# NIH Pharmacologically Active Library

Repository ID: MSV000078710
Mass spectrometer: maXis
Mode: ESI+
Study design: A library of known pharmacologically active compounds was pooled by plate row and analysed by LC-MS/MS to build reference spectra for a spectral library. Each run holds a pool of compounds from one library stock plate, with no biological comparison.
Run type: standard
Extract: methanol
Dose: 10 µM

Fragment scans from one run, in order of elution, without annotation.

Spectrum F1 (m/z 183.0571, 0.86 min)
Strong, 25-100%: 97.972 106.070 118.047 124.970 126.969 132.943 133.075 134.081 134.926 151.091

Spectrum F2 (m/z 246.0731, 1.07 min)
Strong, 25-100%: 106.064 107.075 122.995 126.020 140.055 141.061 166.990 167.055 168.075 231.990

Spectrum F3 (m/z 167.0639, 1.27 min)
Strong, 25-100%: 106.064 107.072 118.053 125.030 133.075 139.063 140.054 167.064
Weak, 0-25%: 89.008 97.015

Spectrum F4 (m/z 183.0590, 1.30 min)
Strong, 25-100%: 97.971 100.927 106.066 115.966 116.971 118.050 126.965 137.020 141.961 151.086

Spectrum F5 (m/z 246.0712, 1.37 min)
Strong, 25-100%: 45.992 85.881 107.073 139.066 140.055 165.023 167.064 169.059 178.005 194.958

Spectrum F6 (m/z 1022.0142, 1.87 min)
Strong, 25-100%: 469.848 530.373 586.111 593.803 813.017 943.959 944.009
Weak, 0-25%: 793.667 927.772 945.021

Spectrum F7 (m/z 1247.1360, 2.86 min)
Strong, 25-100%: 98.057 138.091 343.220 944.003 1038.498
Weak, 0-25%: 326.133 526.841 627.692 945.031 971.118

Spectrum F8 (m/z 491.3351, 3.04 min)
Strong, 25-100%: 257.159 258.164
Weak, 0-25%: 152.890 154.078 197.112 222.898 225.045 259.170 269.171 337.747

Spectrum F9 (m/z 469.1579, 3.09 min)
Strong, 25-100%: 246.072
Weak, 0-25%: 132.943 214.046 218.757 222.007 225.739 247.080 248.073 347.139 449.244

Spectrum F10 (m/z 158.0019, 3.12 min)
Strong, 25-100%: 113.057 118.063 141.071 142.067 143.074 156.084

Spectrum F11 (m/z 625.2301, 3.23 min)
Strong, 25-100%: 344.082 345.083 346.083
Weak, 0-25%: 157.085 162.956 189.228 226.116 327.918 330.811 414.251

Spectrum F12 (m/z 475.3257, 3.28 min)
Strong, 25-100%: 132.982 194.047 224.968 252.879 274.935 284.888 288.880 375.035 457.312 473.210

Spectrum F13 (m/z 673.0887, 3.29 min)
Strong, 25-100%: 250.940 266.977 292.959 368.008 368.999 370.004 370.993
Weak, 0-25%: 64.935 332.076 378.983

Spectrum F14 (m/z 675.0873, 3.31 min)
Strong, 25-100%: 170.998 260.928 294.960 302.941 368.008 369.001 370.007 370.991 372.004 378.987

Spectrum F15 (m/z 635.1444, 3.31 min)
Strong, 25-100%: 311.040 313.036 328.070
Weak, 0-25%: 235.009 236.013 237.014 237.998 312.036 330.071 332.021

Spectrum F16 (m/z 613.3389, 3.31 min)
Strong, 25-100%: 136.087 171.005 306.084 308.086
Weak, 0-25%: 173.002 188.032 189.013 191.011 307.086 309.081

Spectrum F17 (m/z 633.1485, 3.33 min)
Strong, 25-100%: 235.011 311.042 312.035 313.039 328.064 329.067 330.063
Weak, 0-25%: 237.007 258.922 280.231

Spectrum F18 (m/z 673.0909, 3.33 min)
Strong, 25-100%: 368.008 369.005 370.002 370.989 378.985 380.989
Weak, 0-25%: 198.009 250.934 287.008 302.956

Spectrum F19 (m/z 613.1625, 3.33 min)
Strong, 25-100%: 136.087 171.005 306.085 307.089 308.083
Weak, 0-25%: 137.092 173.003 188.033 189.018 191.013

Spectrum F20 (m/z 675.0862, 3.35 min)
Strong, 25-100%: 262.923 368.010 368.995 370.004 371.000
Weak, 0-25%: 171.000 292.959 293.189 378.985 380.979

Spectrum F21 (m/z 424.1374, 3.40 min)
Strong, 25-100%: 101.952 136.085 161.018 171.005 173.005 189.014 244.034 261.951 272.027 289.054

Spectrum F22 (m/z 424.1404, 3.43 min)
Strong, 25-100%: 104.052 161.014 163.025 171.003 213.028 219.027 274.029 289.065 295.183 331.076

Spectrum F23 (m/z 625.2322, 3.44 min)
Strong, 25-100%: 109.105 166.158 210.777 318.085 327.025 344.078 345.075 346.075 347.082 426.851

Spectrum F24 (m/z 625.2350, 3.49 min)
Strong, 25-100%: 314.894 344.076 345.083 346.079 362.089 602.077
Weak, 0-25%: 226.116 236.985 270.024 571.468

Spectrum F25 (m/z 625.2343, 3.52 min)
Strong, 25-100%: 344.080 345.081 346.075
Weak, 0-25%: 133.088 136.903 275.801 344.150 347.072 362.095 408.157

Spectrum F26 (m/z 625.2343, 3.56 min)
Strong, 25-100%: 344.080 345.084 346.078
Weak, 0-25%: 224.109 237.921 279.023 331.056 342.067 347.079 362.085

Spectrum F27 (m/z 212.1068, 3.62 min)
Strong, 25-100%: 91.055 118.066 120.044 152.064 196.075 197.076 212.105
Weak, 0-25%: 92.063 111.049 167.060

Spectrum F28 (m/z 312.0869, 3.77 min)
Strong, 25-100%: 94.069 119.061 129.994 136.089 163.019 171.004 173.000 183.007 184.000 240.111

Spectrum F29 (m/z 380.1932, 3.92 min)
Strong, 25-100%: 152.057 220.120 248.148 249.155
Weak, 0-25%: 47.032 95.130 135.036 180.085 202.860 324.309

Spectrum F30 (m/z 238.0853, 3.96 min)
Strong, 25-100%: 134.045 170.022
Weak, 0-25%: 91.981 106.000 107.033 120.074 135.046 171.023 172.020 238.083

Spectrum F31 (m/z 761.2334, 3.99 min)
Strong, 25-100%: 392.107 394.104
Weak, 0-25%: 238.083 240.074 245.764 370.128 372.111 393.109 395.105 395.210

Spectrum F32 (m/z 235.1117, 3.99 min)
Strong, 25-100%: 134.045 170.022
Weak, 0-25%: 70.994 73.938 98.973 107.034 111.843 118.031 166.073 220.087

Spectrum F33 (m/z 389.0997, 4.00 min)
Strong, 25-100%: 94.983 110.976 146.994 170.016 182.013 213.034 238.085 240.074 258.915 338.044

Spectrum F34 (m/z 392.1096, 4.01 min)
Strong, 25-100%: 67.091 110.977 123.121 171.993 238.081 240.088 314.054 330.062 355.053 392.108

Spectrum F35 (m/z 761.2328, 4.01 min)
Strong, 25-100%: 392.108 394.103
Weak, 0-25%: 238.082 264.000 294.038 298.856 370.126 372.112 393.110 395.114

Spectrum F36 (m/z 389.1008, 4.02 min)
Strong, 25-100%: 168.074 170.024 228.896 238.078 240.080 300.145 312.057 323.217 356.040 371.183

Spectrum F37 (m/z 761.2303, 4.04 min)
Strong, 25-100%: 391.324 392.107
Weak, 0-25%: 101.887 249.912 344.116 393.102 394.103 410.080 523.136 636.035

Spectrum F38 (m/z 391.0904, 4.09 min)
Strong, 25-100%: 152.058 220.119
Weak, 0-25%: 117.056 135.044 143.080 163.043 205.990 214.046 235.969 262.164

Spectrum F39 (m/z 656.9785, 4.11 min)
Strong, 25-100%: 160.036 230.020 339.982 340.992
Weak, 0-25%: 161.043 179.148 213.915 214.039 252.041 282.051

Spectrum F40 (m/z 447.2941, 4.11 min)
Strong, 25-100%: 447.290
Weak, 0-25%: 155.959 194.944 259.028 259.127 300.946 323.239 351.005 356.848 401.051

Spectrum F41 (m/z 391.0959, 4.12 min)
Strong, 25-100%: 135.029 152.058 220.119
Weak, 0-25%: 124.155 135.049 153.915 177.045 187.189 279.156 300.928

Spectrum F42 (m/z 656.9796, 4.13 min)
Strong, 25-100%: 160.037 230.023 339.981 341.980
Weak, 0-25%: 231.019 242.089 267.121 276.989 296.966 424.855

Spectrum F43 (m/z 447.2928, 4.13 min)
Strong, 25-100%: 166.011 382.947 447.291
Weak, 0-25%: 156.081 163.035 177.156 195.790 251.933 283.004 384.987

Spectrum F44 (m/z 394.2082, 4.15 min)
Strong, 25-100%: 152.056 220.118
Weak, 0-25%: 135.030 149.026 153.059 200.009 221.124 241.019 280.825 295.183

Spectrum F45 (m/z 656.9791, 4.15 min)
Strong, 25-100%: 132.008 141.861 150.007 160.039 230.021 231.021 232.020 339.980 424.457
Weak, 0-25%: 296.963

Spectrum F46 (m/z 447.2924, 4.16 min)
Strong, 25-100%: 121.102 160.039 186.095 193.039 248.109 271.016 296.957 297.952 321.187 447.293

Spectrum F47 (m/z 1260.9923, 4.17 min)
Strong, 25-100%: 214.040 298.203 302.977 339.982 340.980
Weak, 0-25%: 342.998 393.106 637.833 788.935 968.742

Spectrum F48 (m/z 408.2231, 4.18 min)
Strong, 25-100%: 152.059 220.116
Weak, 0-25%: 135.027 177.166 219.945 221.116 225.051 314.989 331.141 352.165

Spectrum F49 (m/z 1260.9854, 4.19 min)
Strong, 25-100%: 230.023 249.808 339.980 341.980 391.096 665.750 725.835 741.269 768.248 1254.547

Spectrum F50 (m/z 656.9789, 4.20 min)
Strong, 25-100%: 160.039 230.024 339.984 340.988
Weak, 0-25%: 214.051 230.102 231.031 259.021 341.981 398.059

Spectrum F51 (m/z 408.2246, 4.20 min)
Strong, 25-100%: 152.058 220.116
Weak, 0-25%: 92.116 111.001 137.993 153.060 187.851 219.895 221.118 222.120

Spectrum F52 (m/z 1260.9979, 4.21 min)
Strong, 25-100%: 230.023 339.982
Weak, 0-25%: 158.017 340.987 494.863 569.681 577.035 603.787 838.860 875.041

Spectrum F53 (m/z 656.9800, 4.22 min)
Strong, 25-100%: 160.039 230.022 339.982
Weak, 0-25%: 141.944 166.017 231.025 259.022 305.159 340.982 458.003

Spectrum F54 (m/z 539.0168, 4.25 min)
Strong, 25-100%: 259.021 281.001
Weak, 0-25%: 138.003 178.030 260.031 282.003 283.148 296.975 301.022 314.979

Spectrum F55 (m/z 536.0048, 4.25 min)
Strong, 25-100%: 259.023 281.001 332.988
Weak, 0-25%: 150.129 178.031 231.993 296.972 297.962 314.977 317.985

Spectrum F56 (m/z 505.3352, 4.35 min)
Strong, 25-100%: 505.334
Weak, 0-25%: 107.969 168.868 184.038 214.055 224.070 259.945 290.870 291.889 502.401

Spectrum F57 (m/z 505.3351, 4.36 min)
Strong, 25-100%: 505.333
Weak, 0-25%: 111.020 262.964 273.904 277.944 307.961 325.342 353.061 405.199 443.442

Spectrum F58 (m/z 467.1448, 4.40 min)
Strong, 25-100%: 136.086 145.038 171.005 290.040 335.054 407.121
Weak, 0-25%: 214.010 216.276 272.035 333.052

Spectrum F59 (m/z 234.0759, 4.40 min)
Strong, 25-100%: 119.060 136.085 171.007 217.028
Weak, 0-25%: 55.032 104.059 117.998 216.019 218.104 219.020

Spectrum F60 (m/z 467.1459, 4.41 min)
Strong, 25-100%: 119.059 136.086 145.037 171.006 217.020 272.032 297.077 315.035 333.049 407.118

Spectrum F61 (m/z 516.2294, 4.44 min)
Strong, 25-100%: 109.044 163.037 325.168
Weak, 0-25%: 104.866 116.048 133.028 235.083 262.100 304.745 326.173

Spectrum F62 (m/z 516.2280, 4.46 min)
Strong, 25-100%: 163.038
Weak, 0-25%: 109.046 110.047 133.031 135.042 164.041 234.072 262.099 325.170 326.173

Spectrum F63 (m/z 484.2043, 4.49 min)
Strong, 25-100%: 54.968 141.973 160.040 227.069 262.098 457.769
Weak, 0-25%: 109.046 235.075 283.962 305.146

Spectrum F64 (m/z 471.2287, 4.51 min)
Strong, 25-100%: 163.039 164.042 235.111 280.168
Weak, 0-25%: 107.049 134.148 203.089 281.173 282.177 460.754

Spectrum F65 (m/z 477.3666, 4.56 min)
Strong, 25-100%: 250.178 251.180
Weak, 0-25%: 168.077 213.083 219.939 246.160 254.038 254.108 323.224 384.893

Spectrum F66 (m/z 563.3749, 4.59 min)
Strong, 25-100%: 563.375
Weak, 0-25%: 233.973 250.170 273.163 288.928 309.118 332.210 407.791 428.143 507.679

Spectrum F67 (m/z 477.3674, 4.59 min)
Strong, 25-100%: 250.176
Weak, 0-25%: 165.066 251.177 253.192 255.968 326.978 351.921 357.021 386.821 426.193

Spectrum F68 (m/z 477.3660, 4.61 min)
Strong, 25-100%: 250.178 251.182
Weak, 0-25%: 145.015 163.042 199.129 213.991 250.902 253.110 254.115 342.866

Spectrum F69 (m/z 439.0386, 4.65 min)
Strong, 25-100%: 98.977 119.946 163.035 184.078 189.212 214.048 229.981 326.888 403.733
Weak, 0-25%: 288.123

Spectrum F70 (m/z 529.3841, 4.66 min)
Strong, 25-100%: 140.139 156.146 158.132 295.159 342.256 482.378 483.386
Weak, 0-25%: 141.153 344.271 520.000

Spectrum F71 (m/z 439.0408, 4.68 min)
Strong, 25-100%: 214.047 215.052
Weak, 0-25%: 128.073 129.070 133.030 156.045 162.930 288.904 294.141 360.860

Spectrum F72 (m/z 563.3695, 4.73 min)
Strong, 25-100%: 106.121 146.021 223.966 375.930 379.152 416.884 462.683 513.368 561.359 563.374

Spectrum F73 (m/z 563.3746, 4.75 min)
Strong, 25-100%: 109.097 182.023 205.813 336.202 346.846 384.909 496.179 561.354 561.361 563.371

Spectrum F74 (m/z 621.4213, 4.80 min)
Strong, 25-100%: 423.736 621.419
Weak, 0-25%: 226.948 230.053 328.195 359.183 409.005 429.829 441.792 466.837

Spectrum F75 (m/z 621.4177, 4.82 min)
Strong, 25-100%: 621.414
Weak, 0-25%: 128.946 232.851 285.003 344.426 345.110 368.947 400.134 493.098 588.489

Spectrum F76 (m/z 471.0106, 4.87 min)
Strong, 25-100%: 61.955 95.926 117.028 135.000 143.080 159.036 163.041 171.006 214.047 280.001

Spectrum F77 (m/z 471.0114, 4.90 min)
Strong, 25-100%: 140.068 171.006 214.048 215.045 280.951
Weak, 0-25%: 102.068 133.106 171.120 181.103 352.328

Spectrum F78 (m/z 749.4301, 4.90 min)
Strong, 25-100%: 417.191 435.203 437.201
Weak, 0-25%: 355.229 371.189 372.188 389.198 418.202 436.203 453.209

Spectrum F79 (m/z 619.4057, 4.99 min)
Strong, 25-100%: 177.110 288.920 378.880 409.238 436.136 460.783 469.838 582.497 615.882 619.401

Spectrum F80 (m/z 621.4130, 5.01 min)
Strong, 25-100%: 226.125 619.397 621.416
Weak, 0-25%: 129.050 212.091 329.108 386.218 464.226 469.852 487.052

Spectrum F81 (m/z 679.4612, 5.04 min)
Strong, 25-100%: 679.462
Weak, 0-25%: 145.020 242.179 269.880 293.074 331.195 348.985 421.224 462.761 496.272

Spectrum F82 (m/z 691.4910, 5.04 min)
Strong, 25-100%: 329.257 345.192 357.238 358.238 428.061 514.930
Weak, 0-25%: 212.924 218.925 329.080 372.919

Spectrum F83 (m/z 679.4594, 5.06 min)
Strong, 25-100%: 679.459
Weak, 0-25%: 155.048 194.977 432.363 519.533 658.789 669.185 676.789 677.133 677.568

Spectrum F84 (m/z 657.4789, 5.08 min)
Strong, 25-100%: 339.983
Weak, 0-25%: 160.035 188.036 214.047 270.063 339.285 339.931 340.983 341.983 525.228

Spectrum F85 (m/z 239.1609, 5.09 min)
Strong, 25-100%: 105.031 130.037 133.029 154.892 156.076 160.039 170.099 171.098 172.106 196.916

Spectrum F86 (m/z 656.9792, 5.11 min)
Strong, 25-100%: 339.983
Weak, 0-25%: 70.101 160.040 214.047 215.051 216.050 253.050 340.984 341.977 342.977

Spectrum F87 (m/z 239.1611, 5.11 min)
Strong, 25-100%: 133.029 134.879 160.038
Weak, 0-25%: 78.960 155.068 157.107 184.119 184.922 185.133 236.933

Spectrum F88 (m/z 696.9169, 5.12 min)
Strong, 25-100%: 160.038 379.922
Weak, 0-25%: 161.041 173.092 245.913 320.870 381.921 382.931 443.332 505.349

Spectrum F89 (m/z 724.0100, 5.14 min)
Strong, 25-100%: 407.010 408.014
Weak, 0-25%: 160.037 211.219 214.047 326.197 339.979 406.947 409.009 409.174

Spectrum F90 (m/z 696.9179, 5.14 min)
Strong, 25-100%: 160.038
Weak, 0-25%: 158.831 160.000 161.040 162.046 234.918 379.921 380.914 381.917 382.967

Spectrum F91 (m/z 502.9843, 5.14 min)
Strong, 25-100%: 160.037 214.045 215.051
Weak, 0-25%: 130.022 161.043 162.012 164.096 228.176 300.200 470.257

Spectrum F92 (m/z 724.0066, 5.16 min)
Strong, 25-100%: 407.011 408.015
Weak, 0-25%: 160.040 214.042 339.980 409.010 409.178 410.008 517.838 544.055

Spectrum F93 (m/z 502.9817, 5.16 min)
Strong, 25-100%: 214.046 215.052
Weak, 0-25%: 160.035 171.000 172.043 216.051 247.042 402.359 438.785 465.229

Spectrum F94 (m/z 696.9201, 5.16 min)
Strong, 25-100%: 160.036 161.047
Weak, 0-25%: 95.103 133.028 140.002 204.929 230.990 356.935 357.928 375.105

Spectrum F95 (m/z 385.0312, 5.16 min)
Strong, 25-100%: 160.040
Weak, 0-25%: 86.001 93.039 131.097 133.029 152.863 157.891 161.044 161.099 288.890

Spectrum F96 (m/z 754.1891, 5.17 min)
Strong, 25-100%: 437.189 438.189
Weak, 0-25%: 66.931 280.901 354.843 405.707 419.185 437.114 439.189 633.969

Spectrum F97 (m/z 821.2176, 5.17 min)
Strong, 25-100%: 437.194
Weak, 0-25%: 128.959 160.040 303.119 309.944 363.918 438.200 439.197 612.046 672.913

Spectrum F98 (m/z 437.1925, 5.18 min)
Strong, 25-100%: 132.015 167.067 193.854 215.077 269.161 365.861 366.207 419.869 437.193
Weak, 0-25%: 220.947

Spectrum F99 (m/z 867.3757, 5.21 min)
Strong, 25-100%: 453.165 454.168
Weak, 0-25%: 344.867 391.734 400.083 437.194 438.223 450.461 455.165 587.756

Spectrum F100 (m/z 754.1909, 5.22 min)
Strong, 25-100%: 437.193
Weak, 0-25%: 72.086 212.961 227.927 258.753 317.762 438.195 439.209 444.503 471.848

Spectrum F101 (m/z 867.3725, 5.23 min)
Strong, 25-100%: 453.166 454.169
Weak, 0-25%: 347.184 409.751 419.742 437.189 453.991 455.173 613.929 708.142

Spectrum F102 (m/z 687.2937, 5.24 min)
Strong, 25-100%: 437.193 438.200
Weak, 0-25%: 248.869 254.858 419.160 419.865 422.512 437.247 530.080 534.944

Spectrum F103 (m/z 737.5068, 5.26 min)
Strong, 25-100%: 737.505
Weak, 0-25%: 132.987 193.145 319.169 433.813 436.782 437.148 524.969 700.025 720.324

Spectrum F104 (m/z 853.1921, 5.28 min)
Strong, 25-100%: 437.192 438.192 438.986
Weak, 0-25%: 303.112 304.123 378.850 401.202 435.402 439.988 440.981

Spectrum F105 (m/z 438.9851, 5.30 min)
Strong, 25-100%: 160.040 186.003 189.990 192.962 220.004 233.146 279.915 299.049 304.002 437.187

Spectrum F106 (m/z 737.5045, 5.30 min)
Strong, 25-100%: 737.499
Weak, 0-25%: 160.034 240.015 240.920 260.927 309.926 323.256 435.833 438.984 556.296

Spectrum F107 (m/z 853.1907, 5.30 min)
Strong, 25-100%: 437.192 438.194 438.984 439.984
Weak, 0-25%: 213.991 303.118 365.129 437.126 439.203 440.979

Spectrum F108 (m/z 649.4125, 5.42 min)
Strong, 25-100%: 437.193 603.399 649.413
Weak, 0-25%: 303.111 333.081 361.068 437.963 497.234 532.713 545.379

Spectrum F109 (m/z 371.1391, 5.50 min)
Strong, 25-100%: 133.108 143.069 144.075 154.934 159.118 160.070 170.107 180.015 211.960 297.873

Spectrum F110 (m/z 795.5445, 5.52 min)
Strong, 25-100%: 171.014 288.914 304.871 352.971 374.762 417.983 570.698 594.953 639.797 670.242

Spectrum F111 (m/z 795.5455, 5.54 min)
Strong, 25-100%: 795.544
Weak, 0-25%: 179.098 247.195 287.201 334.889 375.375 513.783 516.761 585.442 706.617

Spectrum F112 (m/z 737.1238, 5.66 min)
Strong, 25-100%: 246.973 247.974 248.969 470.957
Weak, 0-25%: 242.161 264.993 307.162 321.200 331.011 607.114

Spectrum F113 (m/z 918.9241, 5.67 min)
Strong, 25-100%: 133.985 246.970 247.978 319.932 358.935 470.963 609.166 673.018 677.963 789.988

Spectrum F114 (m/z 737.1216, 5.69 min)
Strong, 25-100%: 55.907 233.090 246.971 247.972 289.147 359.893 416.409 426.905 470.957 471.952

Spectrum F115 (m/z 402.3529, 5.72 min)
Strong, 25-100%: 283.262 284.263
Weak, 0-25%: 123.081 125.114 136.120 165.064 204.880 225.037 226.119 323.223

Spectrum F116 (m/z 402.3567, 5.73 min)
Strong, 25-100%: 94.002 160.864 171.034 184.884 186.963 243.050 283.260 284.269 290.958 295.104

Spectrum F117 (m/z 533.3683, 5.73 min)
Strong, 25-100%: 111.045 133.978 275.187 277.997 281.239 329.058 371.141 445.271 458.812 470.504

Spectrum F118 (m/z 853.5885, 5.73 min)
Strong, 25-100%: 585.321 853.589
Weak, 0-25%: 290.764 337.108 431.899 435.281 550.860 608.820 632.127 820.149
